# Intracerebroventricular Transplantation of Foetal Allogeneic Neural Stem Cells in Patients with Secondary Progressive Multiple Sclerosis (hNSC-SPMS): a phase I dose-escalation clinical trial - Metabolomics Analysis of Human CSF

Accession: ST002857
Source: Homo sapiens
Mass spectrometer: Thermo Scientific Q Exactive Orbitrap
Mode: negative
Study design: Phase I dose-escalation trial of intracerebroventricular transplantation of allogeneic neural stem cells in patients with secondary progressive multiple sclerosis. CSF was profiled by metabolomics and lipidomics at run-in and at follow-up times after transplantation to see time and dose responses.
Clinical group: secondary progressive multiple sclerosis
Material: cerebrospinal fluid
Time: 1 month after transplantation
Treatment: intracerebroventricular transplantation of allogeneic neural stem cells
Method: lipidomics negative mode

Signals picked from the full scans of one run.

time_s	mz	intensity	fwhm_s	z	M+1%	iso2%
64	199.098	9.7e3	23	-	-	-
64	265.167	6.4e3	2	-	-	-
65	300.044	1.2e4	2	-	-	-
65	276.172	1.1e4	19	-	-	-
65	255.172	1.1e4	30	-	-	-
65	178.087	9.8e3	13	-	-	-
65	294.146	9.0e3	15	-	-	-
65	143.045	6.0e4	46	-	-	-
65	203.029	2.4e4	36	-	-	-
65	271.228	1.4e4	36	-	-	-
65	156.102	1.1e4	35	-	-	-
65	253.120	8.5e3	5	-	-	-
65	308.198	1.2e4	4	-	-	-
65	255.866	1.1e4	23	-	-	-
65	187.097	1.0e4	37	-	-	-
65	257.176	9.3e3	19	-	-	-
65	161.885	9.2e3	6	-	-	-
66	153.102	7.8e4	112	-	-	-
66	133.076	1.0e4	5	-	-	-
66	175.133	1.0e4	22	-	-	-
66	160.935	8.1e3	3	-	-	-
66	137.071	1.0e5	47	-	-	-
66	398.944	5.2e4	7	-	-	-
66	155.082	4.0e4	66	-	-	-
66	223.677	2.5e4	6	-	-	-
66	241.119	2.1e4	42	-	-	-
66	136.051	1.7e4	51	-	-	-
66	273.136	1.7e4	4	-	-	-
66	277.167	1.6e4	7	-	-	-
67	400.945	8.3e4	6	-	-	-
67	164.082	8.1e4	2	-	-	-
67	163.087	6.3e4	122	-	-	-
67	201.904	3.8e4	47	-	-	-
67	399.945	3.5e4	7	-	-	-
67	147.055	3.0e4	55	-	-	-
67	205.098	3.0e4	63	-	-	-
67	322.051	2.5e4	5	-	-	-
67	216.114	2.2e4	6	-	-	-
67	156.066	2.0e4	42	-	-	-
67	251.140	1.8e4	54	-	-	-
67	203.940	1.7e4	24	-	-	-
67	140.082	1.6e4	51	-	-	-
67	197.154	1.5e4	7	-	-	-
67	177.859	1.4e4	12	-	-	-
67	166.974	1.2e4	41	-	-	-
67	200.129	1.2e4	40	-	-	-
67	159.975	1.2e4	5	-	-	-
67	225.007	1.1e5	5	-	-	-
67	223.120	5.9e4	7	-	-	-
67	397.945	4.8e4	4	-	-	-
67	202.903	3.8e4	57	-	-	-
67	396.944	3.3e4	4	-	-	-
67	235.120	3.1e4	10	-	-	-
67	281.151	2.3e4	3	-	-	-
67	447.082	2.3e4	3	-	-	-
67	308.162	2.1e4	15	-	-	-
67	226.007	1.9e4	4	-	-	-
67	174.001	1.8e4	22	-	-	-
67	522.084	1.7e4	10	-	-	-
67	127.050	1.7e4	41	-	-	-
67	162.019	1.3e4	29	-	-	-
67	143.082	9.9e3	37	-	-	-
67	238.870	5.6e4	37	-	-	-
67	384.950	5.4e4	3	-	-	-
67	402.946	3.4e4	4	-	-	-
67	130.040	3.3e4	75	-	-	-
67	253.866	2.9e4	15	-	-	-
67	275.115	2.7e4	31	-	-	-
67	323.047	2.4e4	3	-	-	-
67	301.023	2.2e4	6	-	-	-
67	143.990	2.2e4	5	-	-	-
67	250.867	1.8e4	34	-	-	-
67	346.056	1.7e4	6	-	-	-
67	160.097	1.3e4	39	-	-	-
67	184.108	1.2e4	44	-	-	-
67	191.101	1.1e4	12	-	-	-
68	156.894	1.0e5	10	-	-	-
68	240.871	6.3e4	44	-	-	-
68	222.936	5.4e4	4	-	-	-
68	216.124	2.3e4	40	-	-	-
68	595.100	2.0e4	19	-	-	-
68	242.140	1.8e4	16	-	-	-
68	274.157	1.6e4	50	-	-	-
68	394.946	3.9e4	4	-	-	-
68	139.087	3.8e4	116	-	-	-
68	381.950	2.6e4	4	-	-	-
68	283.049	2.3e4	7	-	-	-
68	183.077	2.2e4	53	-	-	-
68	203.904	2.0e4	60	-	-	-
68	171.019	1.7e4	61	-	-	-
68	416.940	1.3e4	4	-	-	-
69	158.892	5.8e4	11	-	-	-
69	173.081	1.6e4	19	-	-	-
69	128.034	1.3e4	58	-	-	-
69	129.091	8.6e3	7	-	-	-
69	164.895	6.9e4	18	-	-	-
69	185.092	2.7e4	32	-	-	-
69	198.941	2.5e4	47	-	-	-
69	249.136	2.5e4	52	-	-	-
69	174.113	2.0e4	13	-	-	-
69	365.032	1.7e4	3	-	-	-
69	146.081	1.3e4	3	-	-	-
69	142.040	1.2e4	4	-	-	-
69	194.118	1.2e4	5	-	-	-
69	137.071	8.5e4	2	1	11	-
69	143.045	7.1e4	10	-	-	-
69	237.871	4.4e4	47	-	-	-
69	211.145	3.2e4	65	-	-	-
69	195.077	2.0e4	5	-	-	-
69	238.120	1.8e4	8	-	-	-
69	178.061	1.8e4	9	-	-	-
69	156.102	1.3e4	2	-	-	-
69	499.090	1.3e4	2	-	-	-
69	191.118	1.2e4	4	-	-	-
69	137.034	1.1e4	2	-	-	-
69	132.922	9.1e3	4	-	-	-
70	745.139	3.2e4	25	-	-	-
70	135.044	1.7e4	45	-	-	-
70	273.136	1.5e4	2	-	-	-
70	259.120	1.5e4	8	-	-	-
70	257.175	1.4e4	5	-	-	-
70	194.882	1.4e4	10	-	-	-
70	176.092	1.3e4	3	-	-	-
70	151.069	1.0e4	7	-	-	-
70	146.060	1.0e4	4	-	-	-
70	164.082	7.4e4	57	-	-	-
70	233.129	1.7e4	9	-	-	-
70	131.070	1.4e4	5	-	-	-
70	179.118	1.4e4	12	-	-	-
70	182.861	1.3e4	3	-	-	-
70	307.047	1.3e4	4	-	-	-
70	159.102	1.2e4	4	-	-	-
71	246.125	2.6e4	48	-	-	-
71	266.151	1.8e4	8	-	-	-
71	224.128	1.7e4	9	-	-	-
71	322.177	1.6e4	10	-	-	-
71	212.140	1.2e4	6	-	-	-
71	170.093	8.8e3	6	-	-	-
71	137.071	9.0e4	12	-	-	-
71	150.066	8.8e4	5	-	-	-
71	219.114	2.5e4	48	-	-	-
71	178.858	1.6e4	10	-	-	-
71	187.133	1.2e4	8	-	-	-
71	145.097	1.2e4	3	-	-	-
71	191.883	9.4e3	3	-	-	-
71	196.134	9.1e3	2	-	-	-
71	234.872	3.9e4	41	-	-	-
71	225.185	1.4e4	6	-	-	-
71	372.066	1.4e4	15	-	-	-
71	282.995	1.3e4	2	-	-	-
71	187.108	1.3e4	3	-	-	-
71	305.024	1.3e4	3	-	-	-
71	145.086	1.1e4	10	-	-	-
71	163.050	7.8e3	3	-	-	-
72	239.871	2.8e4	37	-	-	-
72	154.097	2.3e4	9	-	-	-
72	202.108	1.8e4	10	-	-	-
72	253.155	1.8e4	9	-	-	-
72	247.120	1.7e4	9	-	-	-
72	375.042	1.3e4	6	-	-	-
72	192.102	1.3e4	38	-	-	-
72	149.060	1.2e4	43	-	-	-
72	285.065	1.1e4	4	-	-	-
72	160.051	1.1e4	4	-	-	-
72	282.146	1.0e4	2	-	-	-
72	301.006	3.5e4	5	-	-	-
72	159.014	3.0e4	56	-	-	-
72	135.055	2.5e4	53	-	-	-
72	202.939	2.5e4	47	-	-	-
72	206.942	1.8e4	9	-	-	-
72	671.099	1.6e4	10	-	-	-
72	150.988	1.5e4	7	-	-	-
72	346.056	1.5e4	8	-	-	-
72	280.167	1.4e4	9	-	-	-
72	301.167	1.4e4	8	-	-	-
72	167.070	1.2e4	5	-	-	-
72	167.118	1.2e4	4	-	-	-
72	154.061	1.1e4	11	-	-	-
72	160.097	1.1e4	4	-	-	-
72	235.145	2.1e4	11	-	-	-
72	267.172	2.0e4	10	-	-	-
72	263.152	1.9e4	6	-	-	-
72	252.135	1.7e4	7	-	-	-
72	314.968	1.5e4	4	-	-	-
72	215.129	1.4e4	7	-	-	-
72	145.076	1.3e4	50	-	-	-
72	256.130	1.3e4	4	-	-	-
72	239.164	1.2e4	3	-	-	-
72	212.093	9.6e3	4	-	-	-
73	241.119	1.7e4	11	-	-	-
73	226.120	1.6e4	8	-	-	-
73	300.044	1.5e4	5	-	-	-
73	242.873	3.1e4	41	-	-	-
73	159.055	1.5e4	9	-	-	-
73	279.146	1.1e4	3	-	-	-
73	191.107	1.1e4	5	-	-	-
73	143.081	1.1e4	10	-	-	-
73	165.085	8.2e3	6	-	-	-
74	265.156	2.2e4	10	-	-	-
74	156.056	1.6e4	11	-	-	-
